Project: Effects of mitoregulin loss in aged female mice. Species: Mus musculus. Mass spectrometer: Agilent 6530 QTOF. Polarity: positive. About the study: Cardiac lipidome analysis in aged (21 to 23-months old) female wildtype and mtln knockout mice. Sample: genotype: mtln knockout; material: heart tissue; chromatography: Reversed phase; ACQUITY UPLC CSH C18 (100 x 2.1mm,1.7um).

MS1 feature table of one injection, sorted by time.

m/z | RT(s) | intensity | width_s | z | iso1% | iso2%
492.405 | 283 | 1.2e4 | 6 | 1 | 31 | 7
429.241 | 283 | 5.8e3 | 6 | 1 | 36 | -
149.023 | 283 | 5.2e3 | 6 | - | - | -
493.400 | 283 | 4.2e3 | 5 | 1 | 22 | -
361.268 | 283 | 3.4e3 | 9 | - | - | -
826.609 | 283 | 3.3e3 | 3 | - | - | -
803.535 | 283 | 3.0e3 | 3 | 1 | 55 | -
466.462 | 283 | 2.6e3 | 5 | 1 | 40 | -
279.160 | 283 | 2.4e3 | 8 | - | - | -
397.290 | 283 | 1.9e3 | 13 | - | - | -
756.505 | 284 | 3.5e3 | 4 | - | - | -
239.221 | 284 | 2.2e3 | 11 | - | - | -
578.379 | 285 | 2.5e3 | 28 | - | - | -
514.484 | 285 | 1.3e4 | 4 | - | - | -
340.286 | 286 | 8.4e3 | 5 | 2 | 42 | -
783.577 | 286 | 6.0e3 | 4 | 1 | 54 | 18
679.563 | 286 | 5.5e3 | 5 | - | - | -
444.405 | 286 | 3.7e3 | 9 | - | - | -
430.373 | 286 | 2.3e3 | 6 | - | - | -
472.437 | 287 | 2.1e4 | 4 | 1 | 33 | -
763.608 | 287 | 1.2e4 | 4 | 1 | 48 | -
409.273 | 287 | 1.1e4 | 5 | 1 | 28 | 14
416.374 | 287 | 6.7e3 | 4 | 1 | 32 | -
434.319 | 287 | 5.6e3 | 6 | 2 | 51 | -
259.191 | 287 | 4.9e3 | 4 | - | - | -
782.439 | 287 | 4.9e3 | 3 | 1 | 45 | 23
129.055 | 287 | 3.2e3 | 4 | - | - | -
408.382 | 287 | 2.8e3 | 4 | 1 | 36 | -
449.321 | 287 | 2.8e3 | 7 | - | - | -
377.324 | 287 | 2.7e3 | 5 | - | - | -
698.341 | 288 | 1.3e4 | 4 | 1 | 40 | 14
768.421 | 288 | 5.8e3 | 4 | 1 | 49 | 17
867.620 | 288 | 3.1e3 | 14 | 1 | 61 | -
703.297 | 288 | 2.0e3 | 5 | 1 | 43 | -
324.327 | 288 | 6.5e3 | 4 | - | - | -
368.425 | 289 | 2.5e3 | 6 | - | - | -
354.337 | 290 | 4.7e3 | 5 | - | - | -
665.547 | 290 | 1.8e3 | 5 | 1 | 54 | -
588.447 | 290 | 4.3e3 | 4 | 1 | 39 | -
593.403 | 290 | 4.3e3 | 6 | 1 | 39 | -
173.078 | 290 | 1.7e3 | 34 | - | - | -
406.309 | 290 | 1.7e3 | 5 | - | - | -
502.318 | 291 | 6.0e3 | 21 | 1 | 34 | -
405.297 | 291 | 4.6e3 | 11 | - | - | -
303.129 | 291 | 3.8e3 | 25 | - | - | -
516.334 | 291 | 2.1e3 | 24 | - | - | -
460.275 | 291 | 1.7e3 | 11 | - | - | -
728.496 | 292 | 2.3e3 | 5 | 1 | 68 | -
570.447 | 292 | 2.2e3 | 4 | 1 | 55 | -
427.283 | 292 | 1.8e3 | 18 | - | - | -
767.615 | 293 | 7.7e3 | 5 | 1 | 52 | 17
384.313 | 293 | 5.6e3 | 5 | - | - | -
261.133 | 293 | 4.0e3 | 31 | - | - | -
225.209 | 293 | 3.4e3 | 29 | - | - | -
489.874 | 293 | 1.7e3 | 4 | - | - | -
826.584 | 295 | 1.2e4 | 5 | 1 | 60 | 18
621.312 | 295 | 9.9e3 | 4 | 1 | 39 | 10
659.267 | 295 | 6.2e3 | 4 | 1 | 36 | 18
840.598 | 295 | 5.4e3 | 4 | 1 | 57 | 19
640.356 | 295 | 3.7e3 | 3 | - | - | -
684.469 | 295 | 3.0e3 | 5 | 1 | 44 | -
761.462 | 295 | 2.6e3 | 5 | 1 | 54 | -
736.449 | 295 | 1.9e3 | 4 | - | - | -
720.422 | 295 | 1.9e3 | 3 | - | - | -
812.568 | 295 | 1.7e3 | 4 | 1 | 65 | -
666.369 | 295 | 3.5e3 | 4 | 1 | 48 | -
788.549 | 295 | 3.1e3 | 4 | 1 | 42 | -
694.402 | 295 | 2.8e3 | 4 | 1 | 50 | -
793.509 | 295 | 2.1e3 | 5 | 1 | 53 | -
422.398 | 296 | 2.5e3 | 6 | - | - | -
526.379 | 296 | 2.3e3 | 5 | - | - | -
239.223 | 297 | 2.7e3 | 20 | - | - | -
526.867 | 297 | 1.8e3 | 59 | - | - | -
544.330 | 298 | 4.1e3 | 5 | 2 | 60 | -
131.162 | 298 | 3.9e3 | 161 | - | - | -
331.161 | 298 | 3.3e3 | 25 | - | - | -
473.318 | 298 | 3.0e3 | 4 | - | - | -
580.433 | 298 | 2.6e3 | 5 | 1 | 40 | -
225.131 | 298 | 1.9e3 | 12 | - | - | -
1087.647 | 298 | 1.8e3 | 6 | 1 | 65 | 88
317.145 | 298 | 6.1e3 | 24 | 1 | 15 | -
560.423 | 298 | 3.8e3 | 13 | 1 | 51 | -
545.330 | 298 | 3.4e3 | 5 | 2 | 62 | -
628.478 | 298 | 3.2e3 | 4 | 1 | 43 | -
574.438 | 298 | 3.1e3 | 4 | 1 | 46 | -
211.192 | 298 | 1.8e3 | 30 | - | - | -
823.564 | 299 | 2.8e3 | 23 | - | - | -
263.179 | 299 | 2.2e3 | 6 | - | - | -
417.293 | 299 | 1.8e3 | 6 | - | - | -
612.484 | 300 | 4.1e3 | 5 | 1 | 36 | -
678.424 | 300 | 3.1e3 | 6 | 3 | 117 | -
423.325 | 300 | 2.1e3 | 4 | - | - | -
820.545 | 300 | 1.9e3 | 8 | 1 | 54 | -
509.321 | 300 | 1.8e3 | 7 | 2 | 67 | -
398.328 | 300 | 1.7e3 | 6 | - | - | -
606.440 | 300 | 2.4e3 | 7 | 1 | 38 | -
430.422 | 300 | 1.8e3 | 4 | - | - | -
575.896 | 300 | 1.7e3 | 6 | - | - | -
374.360 | 302 | 2.8e3 | 5 | - | - | -
406.309 | 302 | 2.0e3 | 7 | - | - | -
